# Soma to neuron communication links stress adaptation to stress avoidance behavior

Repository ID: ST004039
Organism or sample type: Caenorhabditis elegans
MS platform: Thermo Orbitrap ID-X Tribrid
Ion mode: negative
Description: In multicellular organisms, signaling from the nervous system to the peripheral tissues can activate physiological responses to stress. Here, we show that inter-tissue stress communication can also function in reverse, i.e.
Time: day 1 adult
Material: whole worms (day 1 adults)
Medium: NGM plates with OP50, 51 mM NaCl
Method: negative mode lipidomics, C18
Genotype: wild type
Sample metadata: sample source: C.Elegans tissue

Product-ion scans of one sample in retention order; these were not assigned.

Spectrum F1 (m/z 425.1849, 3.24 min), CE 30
>50%: 150.9894
15-50%: 89.0394 / 115.9150 / 300.3143

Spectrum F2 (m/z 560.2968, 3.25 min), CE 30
>50%: 281.2487
4-15%: 282.2535 / 478.2973

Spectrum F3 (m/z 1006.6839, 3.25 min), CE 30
>50%: 281.2487
15-50%: 478.2952
4-15%: 282.2532

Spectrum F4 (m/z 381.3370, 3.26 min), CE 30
>50%: 381.3407
15-50%: 91.0220 / 159.0841 / 299.2025
4-15%: 190.0777 / 233.2297 / 318.8044

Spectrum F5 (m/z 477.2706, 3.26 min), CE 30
>50%: 281.2487

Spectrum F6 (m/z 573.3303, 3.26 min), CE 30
>50%: 281.2497 / 288.2921 / 513.3685
4-15%: 90.0900 / 142.0632 / 214.0679 / 476.6718 / 489.5073

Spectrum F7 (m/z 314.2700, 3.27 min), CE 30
>50%: 70.0297 / 314.2729
15-50%: 59.0139 / 87.0087 / 225.2234 / 266.2496 / 282.2466 / 286.2768
4-15%: 86.0246 / 254.2494

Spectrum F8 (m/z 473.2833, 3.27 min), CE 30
>50%: 473.2829
15-50%: 59.0137
4-15%: 87.0090 / 150.8872

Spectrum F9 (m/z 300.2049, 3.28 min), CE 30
>50%: 300.2040
4-15%: 55.9992 / 64.5849 / 77.6239 / 80.7112 / 131.4394 / 206.6974

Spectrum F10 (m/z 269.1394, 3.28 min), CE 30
>50%: 68.2248

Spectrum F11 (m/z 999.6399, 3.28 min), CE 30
>50%: 281.2483
15-50%: 478.2947
4-15%: 591.5794 / 691.2399 / 901.5485

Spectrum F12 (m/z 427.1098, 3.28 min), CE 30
>50%: 59.0139 / 367.0908
15-50%: 124.0258

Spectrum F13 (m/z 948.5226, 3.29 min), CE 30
>50%: 205.6232 / 224.0701 / 301.2179
15-50%: 125.1020 / 126.2278

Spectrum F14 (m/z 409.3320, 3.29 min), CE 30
>50%: 409.3364
15-50%: 60.3232 / 61.9361 / 237.6776 / 315.5453

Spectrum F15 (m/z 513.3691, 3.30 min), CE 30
>50%: 288.2925
4-15%: 224.0693 / 513.3693

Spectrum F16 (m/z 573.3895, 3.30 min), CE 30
>50%: 288.2927 / 513.3693
15-50%: 281.2511
4-15%: 114.9341

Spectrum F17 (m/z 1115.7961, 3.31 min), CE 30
>50%: 288.2926 / 513.3688
4-15%: 289.2963 / 514.3746

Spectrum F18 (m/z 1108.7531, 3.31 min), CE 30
>50%: 288.2932 / 506.3247 / 513.3668
15-50%: 224.0697 / 281.2490
4-15%: 242.0794 / 344.2690

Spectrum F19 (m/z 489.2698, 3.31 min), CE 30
>50%: 59.0140 / 87.0086 / 469.3669
15-50%: 96.0618

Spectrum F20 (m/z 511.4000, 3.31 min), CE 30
>50%: 287.2872
15-50%: 59.0139 / 168.8594 / 243.1099 / 280.2017 / 363.9816

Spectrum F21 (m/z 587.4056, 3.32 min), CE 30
>50%: 288.2927 / 513.3696
4-15%: 224.0694 / 289.2963 / 514.3732

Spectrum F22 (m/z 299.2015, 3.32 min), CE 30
>50%: 299.2014
<4%: 59.0137 / 87.0086 / 217.0055 / 281.2117

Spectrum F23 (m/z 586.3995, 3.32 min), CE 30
>50%: 288.2925 / 513.3692
15-50%: 287.2862
4-15%: 224.0692 / 512.3625

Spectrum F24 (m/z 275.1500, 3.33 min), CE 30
>50%: 59.0139 / 143.0717 / 275.1520
15-50%: 73.0297

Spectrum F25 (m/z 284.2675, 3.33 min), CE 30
>50%: 284.2675
4-15%: 59.0139 / 139.9370 / 234.9663

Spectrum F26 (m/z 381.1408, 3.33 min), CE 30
>50%: 159.0851 / 299.2047
15-50%: 91.0223 / 145.1740 / 175.9494

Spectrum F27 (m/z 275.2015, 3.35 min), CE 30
>50%: 275.2000
15-50%: 59.0138 / 85.9279 / 87.0088 / 99.0456

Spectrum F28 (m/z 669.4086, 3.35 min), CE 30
>50%: 141.0166
4-15%: 92.9553 / 133.0214 / 545.3245

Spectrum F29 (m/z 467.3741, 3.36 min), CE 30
>50%: 467.3750
15-50%: 52.5606 / 183.0170
4-15%: 234.6816

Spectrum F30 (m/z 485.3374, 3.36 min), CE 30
>50%: 288.2925
15-50%: 485.3335
4-15%: 59.0140 / 196.0386 / 289.2970

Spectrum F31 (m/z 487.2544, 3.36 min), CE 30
>50%: 59.0139
15-50%: 73.7362 / 82.8461 / 84.1956 / 99.3601 / 170.8994 / 171.4528 / 184.5476 / 200.3484 / 201.3661 / 440.1090

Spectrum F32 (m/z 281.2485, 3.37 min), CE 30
>50%: 281.2487
<4%: 237.1864

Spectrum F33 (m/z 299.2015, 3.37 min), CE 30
>50%: 50.1459 / 59.0139 / 73.5054 / 78.5304

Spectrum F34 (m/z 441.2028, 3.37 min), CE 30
>50%: 441.2027
15-50%: 59.0139 / 334.3129

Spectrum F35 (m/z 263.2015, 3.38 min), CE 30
>50%: 263.2019
15-50%: 166.8789 / 175.1111

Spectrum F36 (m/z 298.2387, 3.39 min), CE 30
>50%: 130.2515 / 135.6177 / 184.9530 / 217.0042

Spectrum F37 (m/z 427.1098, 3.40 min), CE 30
>50%: 59.0138 / 367.0898
4-15%: 87.0087

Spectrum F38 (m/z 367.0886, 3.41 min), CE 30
>50%: 367.0880
15-50%: 55.7537 / 58.6590 / 99.1698 / 195.7781

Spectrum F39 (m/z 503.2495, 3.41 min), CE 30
>50%: 59.0140 / 87.0090
15-50%: 77.9408 / 166.8245 / 305.0085 / 309.7756

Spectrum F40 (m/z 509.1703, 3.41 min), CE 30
>50%: 493.1385
15-50%: 425.0789
4-15%: 61.9882 / 205.1039 / 293.0699 / 489.0218
